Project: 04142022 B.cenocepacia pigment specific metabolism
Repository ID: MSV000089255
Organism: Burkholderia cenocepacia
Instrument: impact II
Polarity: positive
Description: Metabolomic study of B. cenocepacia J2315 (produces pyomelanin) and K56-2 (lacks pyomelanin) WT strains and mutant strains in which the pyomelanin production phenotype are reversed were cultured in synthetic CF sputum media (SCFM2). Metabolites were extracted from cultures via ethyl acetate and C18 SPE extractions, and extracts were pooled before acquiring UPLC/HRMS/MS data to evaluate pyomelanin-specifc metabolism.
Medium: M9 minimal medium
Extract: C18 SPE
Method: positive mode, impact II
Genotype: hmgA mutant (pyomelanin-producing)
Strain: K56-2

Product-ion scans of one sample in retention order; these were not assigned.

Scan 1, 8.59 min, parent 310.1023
m=85.0760;h=91.41
m=86.0785;h=5.15
m=98.0795;h=7.55
m=101.0696;h=1.89
m=103.0198;h=5.54
m=116.0232;h=1.57
m=118.0389;h=7.35
m=119.0435;h=3.38
m=129.0265;h=1.68
m=129.0644;h=1.59
m=130.0676;h=60.99
m=131.0759;h=3.02
m=147.0371;h=17.92
m=148.0419;h=3.32
m=160.0408;h=3.41
m=162.0599;h=1.58
m=163.0643;h=1.51
m=164.0351;h=1.54
m=174.0394;h=2.00
m=175.0311;h=1.67
m=176.0355;h=50.88
m=177.0437;h=7.28
m=178.0515;h=4.28
m=179.0594;h=10.62
m=180.0668;h=34.45
m=182.0129;h=2.61
m=190.0509;h=2.12
m=195.0209;h=4.11
m=197.0364;h=10.81
m=224.0387;h=7.87
m=225.0323;h=3.23
m=226.0347;h=100.00
m=227.0384;h=2.00
m=259.0965;h=2.00
m=308.1067;h=1.80
m=310.1037;h=33.72

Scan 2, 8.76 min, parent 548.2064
m=86.0596;h=5.29
m=114.0542;h=4.86
m=116.0705;h=4.45
m=131.0815;h=11.39
m=149.0910;h=4.25
m=209.0356;h=42.43
m=223.0104;h=14.89
m=224.0194;h=7.70
m=238.0337;h=35.11
m=258.9953;h=14.51
m=272.0227;h=10.83
m=274.0177;h=100.00
m=275.1958;h=52.20
m=276.2003;h=6.93
m=548.2065;h=10.75

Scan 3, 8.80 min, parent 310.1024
m=85.0761;h=100.00
m=98.0796;h=8.72
m=103.0202;h=8.57
m=118.0384;h=5.44
m=130.0676;h=68.41
m=131.0763;h=5.17
m=147.0364;h=15.43
m=176.0363;h=58.01
m=177.0451;h=7.84
m=179.0592;h=11.61
m=180.0679;h=31.40
m=197.0361;h=12.41
m=224.0378;h=8.94
m=226.0351;h=95.65
m=310.1039;h=23.07

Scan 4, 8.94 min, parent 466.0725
m=86.0421;h=7.72
m=92.0234;h=3.50
m=111.9936;h=8.04
m=136.0412;h=13.01
m=140.0077;h=27.83
m=147.0291;h=16.91
m=165.0388;h=17.66
m=219.0771;h=8.36
m=220.0856;h=3.79
m=226.0352;h=4.20
m=267.0616;h=9.36
m=269.0764;h=6.76
m=296.0583;h=4.21
m=315.0437;h=32.20
m=328.0478;h=9.56
m=329.0235;h=10.27
m=338.0602;h=5.54
m=342.0251;h=6.00
m=357.0453;h=6.85
m=416.0752;h=5.15
m=436.0422;h=7.57
m=464.0767;h=13.12
m=466.0728;h=100.00

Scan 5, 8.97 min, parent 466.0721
m=64.0095;h=5.57
m=86.0416;h=6.88
m=92.0242;h=3.02
m=111.9932;h=9.72
m=136.0410;h=12.37
m=140.0072;h=28.34
m=147.0290;h=13.72
m=165.0398;h=15.58
m=219.0764;h=5.31
m=220.0840;h=3.88
m=226.0333;h=4.26
m=265.0481;h=3.79
m=267.0587;h=11.12
m=269.0759;h=6.88
m=296.0602;h=4.29
m=309.0610;h=5.30
m=313.0460;h=4.05
m=315.0431;h=35.62
m=328.0476;h=6.98
m=329.0217;h=9.11
m=338.0581;h=6.61
m=340.0744;h=4.42
m=342.0230;h=7.10
m=357.0455;h=8.65
m=416.0721;h=6.38
m=436.0440;h=8.37
m=464.0742;h=11.77
m=466.0715;h=100.00

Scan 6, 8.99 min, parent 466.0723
m=64.0096;h=5.43
m=86.0424;h=11.36
m=92.0245;h=3.78
m=111.9926;h=14.95
m=136.0410;h=17.04
m=140.0072;h=31.15
m=147.0289;h=24.77
m=165.0394;h=22.81
m=191.0462;h=3.64
m=205.0621;h=3.40
m=219.0760;h=7.63
m=220.0832;h=5.71
m=226.0346;h=7.29
m=265.0462;h=3.71
m=267.0600;h=17.87
m=269.0755;h=8.29
m=280.0681;h=3.96
m=291.0845;h=3.28
m=296.0577;h=8.61
m=300.0204;h=5.28
m=308.0506;h=4.84
m=309.0619;h=6.09
m=313.0271;h=6.50
m=313.0466;h=7.06
m=315.0437;h=38.53
m=328.0464;h=12.52
m=329.0221;h=13.85
m=338.0591;h=6.37
m=340.0753;h=4.70
m=342.0251;h=7.45
m=357.0452;h=9.56
m=372.0572;h=2.99
m=416.0740;h=4.85
m=436.0415;h=10.08
m=464.0766;h=12.29
m=466.0723;h=100.00

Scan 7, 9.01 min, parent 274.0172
m=85.0472;h=5.91
m=96.0711;h=15.99
m=116.0247;h=5.17
m=130.0391;h=26.42
m=131.0468;h=33.23
m=132.0532;h=8.46
m=145.0622;h=21.26
m=146.0289;h=5.04
m=159.0370;h=13.32
m=165.0159;h=13.37
m=174.0196;h=5.41
m=178.9892;h=5.05
m=180.0387;h=19.76
m=185.9739;h=4.32
m=188.0347;h=9.09
m=193.0044;h=7.76
m=194.0126;h=33.52
m=195.0204;h=13.82
m=207.0390;h=4.69
m=209.0365;h=88.18
m=210.0035;h=18.35
m=214.9721;h=10.64
m=221.0149;h=9.38
m=222.0044;h=9.93
m=223.0114;h=88.18
m=224.0184;h=30.22
m=225.0273;h=12.09
m=236.0388;h=5.43
m=238.0345;h=65.09
m=241.9746;h=5.76
m=243.9709;h=56.10
m=257.9881;h=9.72
m=258.9940;h=37.33
m=272.0232;h=9.36
m=274.0180;h=100.00

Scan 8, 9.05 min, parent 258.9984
m=115.0199;h=5.62
m=116.0270;h=2.95
m=117.0351;h=2.24
m=130.0437;h=2.87
m=136.9879;h=1.77
m=144.0187;h=4.49
m=149.9966;h=3.71
m=151.0032;h=2.20
m=152.0109;h=1.75
m=163.9710;h=2.39
m=165.0188;h=8.76
m=170.9553;h=2.65
m=173.0160;h=3.89
m=178.9937;h=2.89
m=180.0021;h=8.37
m=185.9801;h=2.55
m=193.9772;h=2.97
m=194.0176;h=9.34
m=194.9846;h=3.58
m=199.9543;h=9.52
m=206.9839;h=2.07
m=207.9928;h=5.12
m=209.0003;h=5.40
m=214.9781;h=2.59
m=221.0192;h=1.99
m=223.0156;h=18.99
m=226.9567;h=11.46
m=227.9465;h=6.84
m=228.9520;h=89.26
m=230.0017;h=1.91
m=240.9728;h=5.31
m=241.9799;h=12.14
m=242.9680;h=39.23
m=243.9759;h=100.00
m=257.0042;h=3.37
m=258.9992;h=42.87

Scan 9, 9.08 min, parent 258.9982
m=108.9651;h=1.61
m=115.0196;h=5.78
m=116.0268;h=2.55
m=117.0358;h=1.65
m=130.0430;h=2.40
m=144.0184;h=3.89
m=145.0263;h=1.62
m=149.9951;h=2.79
m=152.0111;h=2.35
m=163.9700;h=1.95
m=164.9787;h=2.08
m=165.0191;h=7.04
m=170.9555;h=3.49
m=173.0167;h=3.40
m=178.9942;h=2.09
m=180.0016;h=6.40
m=185.9788;h=2.45
m=193.9769;h=2.90
m=194.0172;h=9.15
m=194.9839;h=2.72
m=199.9536;h=8.46
m=207.9930;h=5.22
m=208.9998;h=5.30
m=214.9766;h=2.35
m=223.0153;h=22.34
m=226.9568;h=8.38
m=227.9467;h=6.51
m=228.9523;h=83.74
m=230.0009;h=1.56
m=240.9724;h=4.58
m=241.9793;h=12.19
m=242.9681;h=40.48
m=243.9755;h=100.00
m=244.9795;h=2.01
m=257.0034;h=3.83
m=258.9990;h=43.68

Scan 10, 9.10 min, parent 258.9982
m=103.0202;h=1.59
m=115.0200;h=5.76
m=116.0281;h=2.67
m=130.0432;h=3.38
m=144.0186;h=3.21
m=145.0264;h=1.60
m=149.9955;h=2.64
m=151.0035;h=1.92
m=152.0109;h=2.11
m=163.9709;h=1.93
m=164.9787;h=1.92
m=165.0190;h=5.99
m=170.9558;h=2.93
m=173.0167;h=2.94
m=178.9942;h=2.53
m=180.0019;h=7.31
m=185.9788;h=2.76
m=193.9765;h=2.76
m=194.0177;h=9.36
m=194.9839;h=2.69
m=199.9541;h=8.80
m=207.9923;h=4.79
m=209.0002;h=5.03
m=214.9779;h=2.28
m=223.0154;h=21.69
m=226.9569;h=9.56
m=227.9469;h=6.27
m=228.9524;h=85.06
m=229.9997;h=1.78
m=240.9716;h=3.29
m=241.9796;h=12.03
m=242.9686;h=40.77
m=243.9756;h=100.00
m=244.9807;h=1.88
m=257.0042;h=4.07
m=258.9993;h=44.26

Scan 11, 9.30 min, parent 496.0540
m=130.0676;h=10.41
m=147.0368;h=6.14
m=176.0361;h=12.66
m=177.0441;h=6.34
m=180.0663;h=4.98
m=190.0513;h=20.51
m=198.0115;h=4.71
m=224.0202;h=9.00
m=226.0348;h=100.00
m=253.0179;h=5.41
m=292.0600;h=8.50
m=349.0483;h=6.86
m=350.0568;h=22.73
m=355.0241;h=9.74
m=370.0485;h=6.30
m=384.0240;h=61.52
m=399.0478;h=20.39
m=428.0453;h=21.83
m=444.0587;h=7.16
m=446.0558;h=82.32

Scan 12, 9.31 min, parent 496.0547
m=130.0686;h=4.88
m=147.0376;h=6.69
m=176.0356;h=11.81
m=180.0667;h=7.18
m=190.0506;h=14.60
m=224.0177;h=7.32
m=226.0342;h=89.31
m=252.0417;h=4.82
m=281.0415;h=5.44
m=292.0588;h=9.55
m=349.0493;h=8.45
m=350.0562;h=32.59
m=355.0244;h=14.36
m=369.0029;h=6.74
m=370.0492;h=9.24
m=382.0298;h=8.73
m=384.0236;h=95.65
m=399.0459;h=32.54
m=428.0451;h=31.64
m=444.0583;h=9.03
m=446.0548;h=100.00
